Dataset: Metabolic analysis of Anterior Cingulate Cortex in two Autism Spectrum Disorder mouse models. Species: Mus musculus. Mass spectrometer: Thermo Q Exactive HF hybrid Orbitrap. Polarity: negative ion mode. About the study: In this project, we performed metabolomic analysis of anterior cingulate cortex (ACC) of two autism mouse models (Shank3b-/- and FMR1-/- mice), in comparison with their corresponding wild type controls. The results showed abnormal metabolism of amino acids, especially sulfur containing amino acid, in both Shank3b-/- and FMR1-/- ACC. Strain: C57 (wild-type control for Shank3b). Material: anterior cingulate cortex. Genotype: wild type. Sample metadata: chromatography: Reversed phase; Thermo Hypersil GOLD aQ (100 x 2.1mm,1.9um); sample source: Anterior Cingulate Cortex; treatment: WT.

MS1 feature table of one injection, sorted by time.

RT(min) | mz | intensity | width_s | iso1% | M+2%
2.59 | 476.095 | 1.0e5 | 19 | - | -
2.61 | 245.984 | 1.8e5 | 316 | - | -
2.61 | 449.899 | 1.5e5 | 222 | - | -
2.62 | 236.039 | 3.0e5 | 10 | - | -
2.62 | 235.041 | 1.8e5 | 12 | - | -
2.62 | 235.912 | 2.1e5 | 2 | - | -
2.62 | 234.915 | 1.3e5 | 4 | - | -
2.63 | 116.905 | 1.6e5 | 2 | - | -
2.64 | 174.955 | 5.0e5 | 295 | - | -
2.64 | 235.906 | 2.5e5 | 4 | - | -
2.64 | 234.909 | 1.5e5 | 3 | - | -
2.64 | 121.030 | 6.7e5 | 55 | - | -
2.68 | 448.901 | 2.9e5 | 240 | - | -
2.74 | 116.907 | 1.3e5 | 3 | - | -
2.75 | 235.909 | 3.0e5 | 9 | - | -
2.76 | 234.912 | 1.8e5 | 9 | - | -
2.77 | 116.906 | 1.7e5 | 2 | - | -
2.78 | 236.043 | 2.4e5 | 6 | - | -
2.79 | 116.952 | 1.6e5 | 2 | - | -
2.80 | 287.995 | 3.8e5 | 304 | - | -
2.80 | 235.904 | 1.6e5 | 1 | - | -
2.82 | 235.045 | 1.5e5 | 10 | - | -
2.83 | 235.913 | 1.8e5 | 3 | - | -
2.83 | 234.915 | 1.1e5 | 3 | - | -
2.85 | 234.908 | 1.3e5 | 3 | - | -
2.85 | 124.041 | 2.5e5 | 472 | - | -
2.86 | 235.909 | 2.8e5 | 7 | - | -
2.86 | 234.911 | 1.7e5 | 7 | - | -
2.86 | 116.906 | 1.7e5 | 4 | - | -
2.87 | 236.036 | 2.5e5 | 4 | - | -
2.87 | 235.038 | 1.5e5 | 4 | - | -
2.88 | 116.931 | 1.7e5 | 1 | - | -
2.88 | 116.951 | 1.7e5 | 4 | - | -
2.91 | 116.952 | 1.9e5 | 3 | - | -
2.93 | 236.036 | 2.1e5 | 2 | - | -
2.94 | 234.914 | 1.3e5 | 2 | - | -
2.94 | 235.912 | 2.2e5 | 2 | - | -
2.96 | 116.907 | 1.9e5 | 5 | - | -
2.96 | 236.036 | 1.8e5 | 1 | - | -
2.96 | 116.932 | 1.6e5 | 2 | - | -
2.96 | 234.987 | 1.3e5 | 15 | - | -
2.96 | 266.998 | 9.6e4 | 3 | - | -
2.97 | 143.072 | 2.2e5 | 619 | 7 | -
2.97 | 267.061 | 1.1e5 | 4 | - | -
3.00 | 235.907 | 2.8e5 | 4 | - | -
3.00 | 116.906 | 2.1e5 | 4 | - | -
3.00 | 234.910 | 1.7e5 | 4 | - | -
3.00 | 266.994 | 1.1e5 | 4 | - | -
3.00 | 235.045 | 1.4e5 | 2 | - | -
3.02 | 116.931 | 2.1e5 | 1 | - | -
3.03 | 236.042 | 2.6e5 | 4 | - | -
3.03 | 116.953 | 1.9e5 | 5 | - | -
3.03 | 116.951 | 1.8e5 | 6 | - | -
3.03 | 267.153 | 1.0e5 | 1 | - | -
3.06 | 116.932 | 2.4e5 | 1 | - | -
3.07 | 236.035 | 1.2e5 | 2 | - | -
3.09 | 116.951 | 2.1e5 | 4 | 11 | -
3.09 | 235.041 | 1.8e5 | 8 | - | -
3.09 | 235.913 | 1.5e5 | 3 | - | -
3.11 | 112.052 | 5.3e5 | 21 | 5 | -
3.11 | 234.914 | 1.5e5 | 6 | - | -
3.13 | 267.088 | 1.0e5 | 4 | - | -
3.13 | 235.906 | 2.5e5 | 4 | - | -
3.13 | 234.909 | 1.5e5 | 2 | - | -
3.13 | 266.992 | 1.2e5 | 6 | - | -
3.14 | 116.921 | 2.9e5 | 2 | - | -
3.14 | 266.999 | 1.1e5 | 5 | - | -
3.14 | 116.952 | 1.9e5 | 3 | - | -
3.18 | 116.951 | 1.9e5 | 2 | - | -
3.18 | 349.077 | 1.7e5 | 24 | - | -
3.18 | 235.038 | 1.3e5 | 4 | - | -
3.18 | 267.149 | 1.1e5 | 4 | - | -
3.19 | 235.910 | 2.7e5 | 9 | - | -
3.19 | 445.032 | 2.2e5 | 25 | 22 | -
3.19 | 236.035 | 1.5e5 | 7 | - | -
3.21 | 237.917 | 2.3e5 | 230 | - | -
3.23 | 444.035 | 5.9e5 | 24 | - | -
3.23 | 443.037 | 5.4e5 | 24 | - | -
3.23 | 235.906 | 2.3e5 | 2 | - | -
3.23 | 135.032 | 1.8e5 | 25 | - | -
3.23 | 234.990 | 1.3e5 | 13 | - | -
3.23 | 240.871 | 1.1e5 | 124 | - | -
3.24 | 101.061 | 5.6e5 | 95 | - | -
3.24 | 384.013 | 2.7e5 | 25 | - | -
3.24 | 116.931 | 2.3e5 | 2 | 12 | -
3.24 | 383.015 | 1.2e5 | 23 | - | -
3.24 | 235.913 | 1.5e5 | 3 | - | -
3.25 | 116.907 | 1.7e5 | 5 | - | -
3.26 | 195.906 | 2.1e5 | 90 | - | -
3.27 | 234.909 | 1.4e5 | 4 | - | -
3.27 | 267.057 | 1.1e5 | 22 | - | -
3.31 | 234.912 | 1.7e5 | 1 | - | -
3.31 | 236.036 | 1.6e5 | 1 | - | -
3.31 | 266.996 | 1.0e5 | 1 | - | -
3.31 | 235.037 | 9.5e4 | 1 | - | -
3.32 | 235.909 | 2.7e5 | 1 | - | -
3.32 | 169.909 | 1.0e5 | 215 | - | -
3.32 | 162.894 | 6.3e5 | 266 | - | -
3.33 | 112.052 | 4.7e5 | 5 | - | -
3.34 | 235.905 | 1.9e5 | 3 | - | -
3.34 | 234.908 | 1.1e5 | 3 | - | -
3.37 | 236.039 | 2.6e5 | 4 | - | -
3.37 | 116.907 | 1.8e5 | 3 | - | -
3.37 | 116.952 | 2.0e5 | 3 | - | -
3.38 | 285.889 | 2.1e5 | 309 | - | -
3.38 | 234.990 | 1.3e5 | 6 | - | -
3.40 | 116.932 | 2.3e5 | 3 | - | -
3.41 | 235.910 | 2.6e5 | 4 | - | -
3.41 | 116.906 | 1.9e5 | 7 | - | -
3.41 | 234.912 | 1.6e5 | 4 | - | -
3.45 | 134.048 | 1.5e5 | 24 | - | -
3.47 | 282.085 | 7.8e5 | 25 | - | -
3.47 | 121.030 | 6.1e5 | 13 | - | -
3.49 | 235.038 | 1.3e5 | 4 | - | -
3.49 | 280.237 | 9.8e4 | 539 | - | -
3.51 | 365.136 | 1.2e5 | 13 | - | -
3.51 | 116.923 | 2.2e5 | 1 | - | -
3.53 | 235.912 | 2.3e5 | 4 | - | -
3.53 | 234.915 | 1.4e5 | 5 | - | -
3.54 | 116.906 | 2.0e5 | 8 | - | -
3.54 | 236.043 | 2.4e5 | 3 | - | -
3.54 | 235.045 | 1.4e5 | 4 | - | -
3.56 | 234.988 | 1.3e5 | 9 | - | -
3.57 | 116.951 | 1.8e5 | 2 | - | -
3.58 | 116.907 | 1.6e5 | 2 | - | -
3.58 | 116.931 | 2.0e5 | 2 | - | -
3.60 | 236.036 | 2.0e5 | 3 | - | -
3.62 | 235.905 | 1.4e5 | 7 | - | -
3.63 | 116.952 | 1.8e5 | 3 | - | -
3.63 | 235.908 | 2.6e5 | 12 | - | -
3.63 | 234.910 | 1.6e5 | 12 | - | -
3.66 | 236.037 | 2.2e5 | 3 | - | -
3.66 | 235.039 | 1.4e5 | 3 | - | -
3.67 | 234.988 | 1.4e5 | 52 | - | -
3.68 | 235.911 | 2.3e5 | 2 | - | -
3.68 | 234.914 | 1.5e5 | 2 | - | -
3.72 | 234.915 | 1.2e5 | 3 | - | -
3.74 | 229.931 | 2.2e5 | 279 | - | -
3.75 | 116.931 | 1.9e5 | 3 | - | -
3.75 | 235.913 | 1.4e5 | 2 | - | -
3.75 | 116.908 | 1.1e5 | 2 | - | -
3.76 | 116.951 | 1.9e5 | 6 | - | -
3.76 | 235.041 | 1.6e5 | 14 | - | -
3.79 | 121.030 | 6.2e5 | 8 | - | -
3.79 | 116.907 | 1.3e5 | 1 | - | -
3.79 | 160.893 | 4.5e5 | 257 | - | -
3.79 | 156.895 | 3.9e5 | 261 | - | -
3.79 | 235.909 | 2.6e5 | 20 | - | -
3.81 | 112.052 | 4.5e5 | 43 | - | -
3.81 | 116.906 | 1.9e5 | 4 | - | -
3.81 | 167.930 | 1.0e5 | 245 | - | -
3.85 | 234.962 | 1.0e5 | 27 | - | -
3.86 | 236.035 | 1.2e5 | 4 | - | -
3.87 | 236.043 | 2.2e5 | 6 | - | -
3.87 | 235.044 | 1.4e5 | 6 | - | -
3.88 | 234.908 | 1.1e5 | 2 | - | -
3.92 | 236.038 | 2.6e5 | 4 | - | -
3.92 | 235.040 | 1.6e5 | 4 | - | -
3.93 | 116.906 | 2.0e5 | 4 | - | -
3.93 | 116.951 | 1.3e5 | 3 | - | -
3.94 | 236.043 | 2.1e5 | 1 | - | -
3.94 | 235.045 | 1.3e5 | 2 | - | -
3.95 | 116.931 | 2.3e5 | 4 | - | -
3.95 | 187.098 | 2.0e5 | 12 | - | -
3.97 | 121.030 | 7.9e5 | 11 | - | -
3.97 | 164.896 | 2.7e5 | 253 | - | -
3.98 | 235.912 | 1.9e5 | 5 | - | -
3.99 | 116.907 | 1.8e5 | 1 | - | -
3.99 | 236.042 | 2.4e5 | 1 | - | -
3.99 | 116.953 | 1.8e5 | 1 | - | -
4.01 | 121.030 | 1.0e6 | 4 | - | -
4.03 | 240.909 | 1.8e5 | 151 | - | -
4.03 | 234.911 | 1.6e5 | 20 | - | -
4.03 | 316.891 | 1.5e5 | 121 | - | -
4.04 | 116.906 | 2.1e5 | 13 | - | -
4.04 | 236.043 | 1.7e5 | 2 | - | -
4.10 | 116.951 | 1.9e5 | 3 | 13 | -
4.12 | 236.044 | 1.3e5 | 1 | - | -
4.12 | 116.953 | 1.7e5 | 2 | - | -
4.14 | 236.037 | 2.3e5 | 3 | - | -
4.17 | 235.908 | 2.6e5 | 4 | - | -
4.17 | 234.911 | 1.6e5 | 4 | - | -
4.18 | 116.931 | 2.6e5 | 3 | 10 | -
4.18 | 236.043 | 2.3e5 | 3 | - | -
4.20 | 101.061 | 5.3e5 | 28 | - | -
4.20 | 116.952 | 1.9e5 | 6 | - | -
4.22 | 116.907 | 1.8e5 | 1 | - | -
4.26 | 158.894 | 2.5e5 | 254 | - | -
4.27 | 235.906 | 2.1e5 | 2 | - | -
4.27 | 234.908 | 1.3e5 | 2 | - | -
4.28 | 116.905 | 1.9e5 | 2 | - | -
4.31 | 236.043 | 2.2e5 | 2 | - | -
4.31 | 235.044 | 1.4e5 | 3 | - | -
4.31 | 116.907 | 1.9e5 | 5 | - | -
4.31 | 235.912 | 1.8e5 | 4 | - | -
4.31 | 234.915 | 1.3e5 | 9 | - | -
4.31 | 234.962 | 9.5e4 | 10 | - | -
4.32 | 112.052 | 4.6e5 | 18 | - | -
4.32 | 161.895 | 2.6e5 | 256 | - | -
4.32 | 116.952 | 1.9e5 | 4 | - | -
4.35 | 116.953 | 1.9e5 | 1 | - | -
4.38 | 236.037 | 2.2e5 | 4 | - | -
4.38 | 235.038 | 1.3e5 | 4 | - | -
4.38 | 116.951 | 1.9e5 | 4 | - | -
4.39 | 116.907 | 1.6e5 | 2 | - | -
4.39 | 235.912 | 2.3e5 | 2 | - | -
4.39 | 234.915 | 1.4e5 | 2 | - | -
4.41 | 234.987 | 1.2e5 | 4 | - | -
4.42 | 236.043 | 2.0e5 | 3 | - | -
4.42 | 235.045 | 1.3e5 | 3 | - | -
4.44 | 116.933 | 2.0e5 | 5 | - | -
4.44 | 116.953 | 1.8e5 | 3 | - | -
4.46 | 234.962 | 1.2e5 | 9 | - | -
4.47 | 116.951 | 1.8e5 | 3 | - | -
4.48 | 159.894 | 4.2e5 | 259 | - | -
4.48 | 236.040 | 2.5e5 | 1 | - | -
4.48 | 235.041 | 1.6e5 | 1 | - | -
4.48 | 116.907 | 1.3e5 | 2 | - | -
4.48 | 234.915 | 1.2e5 | 2 | - | -
4.50 | 236.036 | 1.5e5 | 2 | - | -
4.50 | 116.906 | 1.9e5 | 3 | - | -
4.50 | 234.912 | 1.6e5 | 2 | - | -
4.50 | 122.025 | 3.8e5 | 489 | - | -
4.51 | 236.042 | 2.2e5 | 2 | - | -
4.51 | 235.044 | 1.4e5 | 2 | - | -
4.53 | 235.041 | 1.6e5 | 4 | - | -
4.53 | 234.987 | 1.3e5 | 6 | - | -
4.53 | 116.952 | 2.0e5 | 4 | - | -
4.56 | 235.908 | 2.5e5 | 8 | 13 | -
4.56 | 234.911 | 1.6e5 | 5 | - | -
4.57 | 116.953 | 1.9e5 | 2 | - | -
4.57 | 235.912 | 1.9e5 | 4 | - | -
4.57 | 234.914 | 1.2e5 | 4 | - | -
4.58 | 236.036 | 1.9e5 | 4 | - | -
4.58 | 116.951 | 1.9e5 | 2 | - | -
4.58 | 234.988 | 1.4e5 | 13 | - | -
4.58 | 234.990 | 1.4e5 | 10 | - | -
4.59 | 235.038 | 1.2e5 | 4 | - | -
4.60 | 116.905 | 1.8e5 | 3 | - | -
4.61 | 236.043 | 2.0e5 | 6 | - | -
4.61 | 235.045 | 1.2e5 | 6 | - | -
4.61 | 234.962 | 1.1e5 | 4 | - | -
4.63 | 116.907 | 2.0e5 | 8 | - | -
4.63 | 235.912 | 2.1e5 | 1 | - | -
4.63 | 234.914 | 1.2e5 | 1 | - | -
4.64 | 204.904 | 9.3e4 | 222 | - | -
4.64 | 116.905 | 2.0e5 | 3 | - | -
4.64 | 234.908 | 1.4e5 | 4 | - | -
4.65 | 236.039 | 2.5e5 | 3 | - | -
4.65 | 235.041 | 1.5e5 | 3 | - | -
4.69 | 341.032 | 4.6e5 | 13 | 10 | -
4.70 | 236.043 | 1.9e5 | 2 | - | -
4.70 | 234.914 | 1.6e5 | 4 | - | -
4.70 | 235.045 | 1.1e5 | 2 | - | -
4.70 | 340.034 | 2.4e5 | 13 | - | -
4.74 | 239.913 | 2.0e5 | 165 | - | -
4.75 | 147.046 | 1.7e5 | 13 | - | -
4.75 | 116.952 | 2.1e5 | 1 | - | -
4.75 | 234.908 | 1.1e5 | 4 | - | -
4.77 | 235.912 | 2.2e5 | 2 | - | -
4.78 | 114.935 | 7.0e5 | 777 | - | -
4.78 | 162.932 | 4.3e5 | 353 | - | -
4.79 | 236.037 | 2.1e5 | 5 | - | -
4.79 | 235.039 | 1.5e5 | 5 | - | -
4.82 | 116.906 | 2.1e5 | 3 | - | -
4.83 | 101.061 | 5.0e5 | 14 | - | -
4.85 | 236.039 | 2.6e5 | 6 | - | -
4.85 | 235.041 | 1.6e5 | 6 | - | -
4.88 | 116.951 | 2.0e5 | 7 | - | -
4.90 | 234.909 | 1.4e5 | 5 | - | -
4.90 | 116.934 | 1.1e5 | 1 | - | -
4.91 | 234.911 | 1.6e5 | 5 | - | -
4.91 | 410.828 | 1.3e5 | 242 | - | -
4.92 | 235.912 | 2.3e5 | 2 | - | -
4.95 | 233.868 | 6.3e5 | 294 | - | -
4.95 | 236.043 | 2.2e5 | 3 | - | -
4.95 | 235.045 | 1.4e5 | 10 | - | -
4.96 | 234.990 | 1.4e5 | 29 | - | -
4.96 | 236.037 | 2.3e5 | 2 | - | -
4.96 | 235.038 | 1.4e5 | 2 | - | -
4.96 | 116.953 | 2.0e5 | 5 | - | -
4.96 | 116.908 | 1.2e5 | 1 | - | -
4.98 | 234.962 | 1.0e5 | 8 | - | -
4.99 | 116.951 | 2.0e5 | 6 | - | -
5.00 | 112.052 | 4.6e5 | 27 | - | -
5.01 | 234.908 | 1.4e5 | 5 | - | -
5.02 | 236.039 | 2.7e5 | 7 | - | -
5.02 | 235.041 | 1.7e5 | 5 | - | -
5.03 | 101.061 | 5.2e5 | 11 | - | -
5.04 | 236.036 | 1.5e5 | 3 | - | -
5.04 | 235.912 | 2.1e5 | 2 | - | -
5.04 | 234.990 | 1.4e5 | 10 | - | -
5.04 | 234.915 | 1.3e5 | 2 | - | -
5.05 | 234.866 | 1.3e5 | 225 | - | -
5.08 | 116.951 | 2.0e5 | 2 | - | -
5.09 | 234.911 | 1.6e5 | 9 | - | -
5.10 | 116.931 | 2.5e5 | 1 | - | -
5.10 | 236.036 | 2.0e5 | 4 | - | -
5.11 | 236.043 | 2.4e5 | 6 | - | -
5.12 | 116.907 | 1.9e5 | 6 | - | -
5.13 | 101.061 | 5.2e5 | 20 | - | -
5.13 | 116.923 | 3.2e5 | 1 | - | -
5.14 | 235.039 | 1.5e5 | 2 | - | -
5.15 | 283.069 | 1.0e5 | 12 | - | -
5.16 | 236.040 | 2.8e5 | 3 | - | -
5.16 | 234.962 | 1.1e5 | 108 | - | -
5.17 | 235.042 | 1.7e5 | 3 | - | -
5.18 | 235.906 | 2.4e5 | 5 | - | -
5.18 | 234.908 | 1.5e5 | 5 | - | -
5.18 | 235.038 | 1.3e5 | 2 | - | -
5.19 | 116.951 | 1.7e5 | 2 | - | -
5.19 | 383.115 | 2.1e5 | 13 | - | -
5.19 | 116.952 | 2.0e5 | 5 | - | -
5.20 | 409.830 | 1.4e5 | 240 | - | -
5.21 | 116.932 | 2.1e5 | 1 | - | -
5.23 | 236.037 | 2.2e5 | 2 | - | -
5.23 | 116.951 | 1.6e5 | 2 | - | -
5.23 | 235.038 | 1.3e5 | 2 | - | -
5.23 | 235.908 | 2.8e5 | 30 | - | -
5.23 | 234.913 | 1.7e5 | 5 | - | -
5.25 | 116.952 | 1.9e5 | 1 | - | -
5.26 | 112.052 | 4.6e5 | 24 | - | -
5.26 | 234.987 | 1.6e5 | 17 | - | -
5.27 | 116.923 | 4.2e5 | 1 | - | -
5.27 | 236.044 | 1.7e5 | 2 | - | -
5.28 | 232.870 | 3.3e5 | 274 | - | -
5.29 | 116.922 | 4.1e5 | 2 | - | -
5.29 | 235.906 | 2.4e5 | 5 | - | -
5.29 | 116.905 | 1.9e5 | 4 | - | -
5.29 | 234.909 | 1.5e5 | 2 | - | -
5.29 | 116.951 | 2.0e5 | 3 | - | -
5.36 | 116.906 | 2.0e5 | 3 | - | -
5.37 | 234.908 | 1.4e5 | 4 | - | -
5.38 | 116.924 | 1.1e5 | 7 | - | -
5.39 | 116.952 | 1.9e5 | 2 | - | -
5.39 | 116.907 | 1.8e5 | 3 | - | -
5.44 | 1001.324 | 1.1e5 | 4 | 92 | -
5.45 | 971.313 | 2.1e5 | 4 | 77 | -
5.45 | 116.951 | 2.0e5 | 7 | - | -
5.46 | 116.931 | 1.6e5 | 2 | - | -
5.46 | 234.989 | 1.3e5 | 32 | - | -
5.46 | 235.912 | 2.4e5 | 4 | - | -
5.46 | 116.907 | 1.7e5 | 1 | - | -
5.46 | 234.915 | 1.5e5 | 4 | - | -
5.47 | 116.952 | 2.0e5 | 1 | - | -
5.50 | 235.905 | 2.0e5 | 3 | - | -
5.50 | 235.908 | 2.8e5 | 16 | - | -
5.50 | 234.911 | 1.7e5 | 14 | - | -
5.52 | 236.043 | 1.9e5 | 1 | - | -
5.52 | 234.990 | 1.4e5 | 18 | - | -
5.52 | 235.045 | 1.1e5 | 3 | - | -
5.54 | 121.030 | 6.9e5 | 81 | - | -
5.54 | 116.922 | 5.1e5 | 13 | - | -
5.54 | 237.978 | 1.9e5 | 136 | - | -
5.55 | 115.040 | 3.8e5 | 341 | - | -
5.55 | 116.953 | 1.7e5 | 1 | - | -
5.57 | 971.815 | 1.1e5 | 4 | - | -
5.58 | 241.084 | 9.7e4 | 6 | - | -
5.59 | 160.939 | 2.1e5 | 7 | 12 | -
5.59 | 116.922 | 4.6e5 | 1 | - | -
5.59 | 116.907 | 1.7e5 | 5 | - | -
5.63 | 235.904 | 1.3e5 | 4 | - | -
5.65 | 236.040 | 2.7e5 | 5 | - | -
5.65 | 235.040 | 1.7e5 | 9 | - | -
5.70 | 495.103 | 1.3e5 | 4 | 38 | -
5.71 | 121.030 | 7.0e5 | 17 | - | -
5.71 | 116.922 | 5.5e5 | 1 | - | -
5.71 | 116.907 | 1.8e5 | 2 | - | -
5.71 | 116.953 | 2.0e5 | 7 | - | -
5.71 | 235.044 | 1.7e5 | 3 | - | -
5.72 | 115.924 | 1.1e5 | 1 | - | -
5.72 | 234.909 | 1.5e5 | 3 | - | -
5.72 | 402.070 | 1.0e5 | 4 | - | -
5.74 | 116.951 | 1.9e5 | 3 | - | -
5.75 | 236.037 | 2.4e5 | 5 | - | -
5.75 | 235.040 | 1.7e5 | 10 | - | -
5.75 | 162.935 | 1.1e5 | 56 | - | -
5.75 | 236.040 | 2.8e5 | 12 | - | -
5.76 | 235.906 | 2.4e5 | 4 | - | -
5.77 | 234.915 | 1.3e5 | 7 | - | -
5.80 | 116.952 | 2.0e5 | 5 | - | -
5.81 | 116.922 | 5.4e5 | 1 | - | -
5.81 | 116.907 | 1.9e5 | 3 | - | -
5.81 | 390.135 | 1.2e5 | 4 | 23 | -
5.82 | 235.912 | 2.3e5 | 4 | - | -
5.82 | 160.939 | 1.9e5 | 3 | - | -
5.82 | 116.953 | 1.8e5 | 2 | - | -
5.82 | 235.044 | 1.5e5 | 2 | - | -
5.83 | 236.044 | 1.7e5 | 3 | - | -
5.83 | 220.066 | 9.4e4 | 4 | - | -
5.89 | 235.907 | 2.7e5 | 6 | - | -
5.89 | 236.043 | 2.2e5 | 1 | - | -
5.89 | 234.910 | 1.7e5 | 7 | - | -
5.89 | 235.045 | 1.2e5 | 1 | - | -
5.91 | 116.931 | 2.0e5 | 2 | - | -
5.91 | 115.923 | 1.1e5 | 2 | - | -
5.91 | 116.951 | 1.9e5 | 2 | - | -
5.92 | 116.906 | 1.9e5 | 1 | - | -
5.92 | 121.030 | 7.4e5 | 10 | - | -
5.93 | 112.052 | 5.2e5 | 129 | - | -
